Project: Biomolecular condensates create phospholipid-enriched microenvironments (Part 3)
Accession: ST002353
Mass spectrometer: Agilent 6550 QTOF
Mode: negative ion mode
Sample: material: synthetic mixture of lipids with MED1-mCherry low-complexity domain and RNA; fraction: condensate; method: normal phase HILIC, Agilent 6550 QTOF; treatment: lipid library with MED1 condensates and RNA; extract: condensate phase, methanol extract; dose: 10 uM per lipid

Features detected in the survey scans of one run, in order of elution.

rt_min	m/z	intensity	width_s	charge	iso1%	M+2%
8.48	475.014	9.0e3	13	-	-	-
8.48	356.025	8.9e3	11	-	-	-
8.48	246.098	8.9e3	5	-	-	-
8.48	278.004	8.2e3	5	-	-	-
8.48	187.997	8.0e3	5	-	-	-
8.48	328.024	7.9e3	8	-	-	-
8.48	413.017	7.6e3	9	-	-	-
8.49	254.912	2.1e4	13	-	-	-
8.49	419.027	1.2e4	14	-	-	-
8.49	1026.495	1.0e4	9	1	72	-
8.49	1044.462	1.0e4	11	-	-	-
8.49	451.017	9.5e3	14	-	-	-
8.49	523.011	9.1e3	16	-	-	-
8.49	381.013	8.7e3	15	-	-	-
8.49	461.012	8.3e3	11	-	-	-
8.49	453.011	7.9e3	14	-	-	-
8.49	299.967	7.3e3	10	-	-	-
8.51	295.096	4.9e4	13	-	-	-
8.51	97.960	2.9e4	13	-	-	-
8.51	118.994	2.5e4	55	-	-	-
8.51	194.989	2.3e4	52	-	-	-
8.51	966.488	1.8e4	13	1	56	-
8.51	173.048	1.7e4	11	-	-	-
8.51	189.041	1.5e4	9	-	-	-
8.51	100.005	1.4e4	32	-	-	-
8.51	236.994	1.2e4	11	-	-	-
8.51	115.077	1.1e4	24	-	-	-
8.51	226.005	1.0e4	13	-	-	-
8.51	906.520	9.3e3	9	-	-	-
8.51	435.011	8.4e3	15	-	-	-
8.51	298.024	8.2e3	14	-	-	-
8.51	499.019	8.1e3	14	-	-	-
8.51	140.987	7.9e3	13	-	-	-
8.51	778.559	7.8e3	7	-	-	-
8.51	531.017	7.7e3	9	-	-	-
8.51	966.535	7.4e3	6	-	-	-
8.51	543.018	7.3e3	10	-	-	-
8.51	325.012	7.2e3	7	-	-	-
8.51	265.008	7.2e3	11	-	-	-
8.51	465.018	6.9e3	8	-	-	-
